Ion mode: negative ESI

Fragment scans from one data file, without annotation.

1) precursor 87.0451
+++ 33-100%:
70.269	70.342	87.045
++ 8-33%:
73.349	80.404	83.412

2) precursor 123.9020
+++ 33-100%:
53.046	82.119	106.911	114.951

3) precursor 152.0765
+++ 33-100%:
69.981	152.076
++ 8-33%:
98.916	103.920	112.957	114.952

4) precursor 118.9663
+++ 33-100%:
53.960	66.970	75.003

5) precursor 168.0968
+++ 33-100%:
152.077
++ 8-33%:
72.009
+ 0-8%:
96.087	151.070	168.096

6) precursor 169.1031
+++ 33-100%:
72.009	152.077	169.103
+ 0-8%:
96.087

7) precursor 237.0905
+++ 33-100%:
169.103
+ 0-8%:
152.076	237.089

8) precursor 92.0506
+++ 33-100%:
70.847	71.754	92.050
++ 8-33%:
51.433	55.626	57.171	57.322	57.786	61.397	69.110	71.102	74.921

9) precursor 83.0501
+++ 33-100%:
71.093
++ 8-33%:
50.026

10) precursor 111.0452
+++ 33-100%:
70.255	111.045
++ 8-33%:
63.670	65.021	68.240	84.080	100.485	104.669

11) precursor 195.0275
+++ 33-100%:
151.038	160.842	177.017	195.028
+ 0-8%:
149.022

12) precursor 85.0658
+++ 33-100%:
50.301	57.316	60.615	62.216	67.945	71.745	71.753	75.509	77.050	80.641

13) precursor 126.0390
+++ 33-100%:
69.048
++ 8-33%:
126.039
+ 0-8%:
65.906	81.966	85.896

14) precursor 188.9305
+++ 33-100%:
109.029	188.930
++ 8-33%:
79.957

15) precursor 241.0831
+++ 33-100%:
126.039	152.055
++ 8-33%:
69.054	169.103
+ 0-8%:
109.049	127.059	151.059	199.080	241.084

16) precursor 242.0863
+++ 33-100%:
50.058	57.899	69.975	72.105	121.917	153.057	215.779
++ 8-33%:
78.959	85.120	99.925	103.921	151.897	242.085
+ 0-8%:
55.085

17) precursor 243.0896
+++ 33-100%:
154.948
++ 8-33%:
55.269	55.441	65.154	71.722	86.958	97.302	104.916

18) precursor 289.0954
+++ 33-100%:
243.090
++ 8-33%:
70.077
+ 0-8%:
65.068	70.950	87.009	243.957	272.144

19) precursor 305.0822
+++ 33-100%:
61.988	69.975
++ 8-33%:
99.931	130.839

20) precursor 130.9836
+++ 33-100%:
70.414	118.966
++ 8-33%:
53.458	56.586	128.445

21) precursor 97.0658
+++ 33-100%:
78.959
+ 0-8%:
55.018	97.066

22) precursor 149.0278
+++ 33-100%:
69.785
++ 8-33%:
52.042	74.337	92.714	98.512	103.131	113.218

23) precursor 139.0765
+++ 33-100%:
60.432	67.102	71.746	101.662	127.334

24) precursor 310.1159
+++ 33-100%:
71.028	178.073
++ 8-33%:
110.057	131.894

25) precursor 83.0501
+++ 33-100%:
81.034
++ 8-33%:
83.050
+ 0-8%:
69.744	69.823

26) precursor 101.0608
+++ 33-100%:
83.931	101.061

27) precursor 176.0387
+++ 33-100%:
70.830
++ 8-33%:
52.435	68.620	71.444	71.747	98.485	163.863

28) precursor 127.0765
+++ 33-100%:
70.240
++ 8-33%:
65.275	69.674	77.107	86.522

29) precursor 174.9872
+++ 33-100%:
93.035	146.961
++ 8-33%:
81.953	118.966	174.986
+ 0-8%:
59.013	70.029

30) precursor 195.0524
+++ 33-100%:
160.842
++ 8-33%:
180.029	195.052
+ 0-8%:
69.043
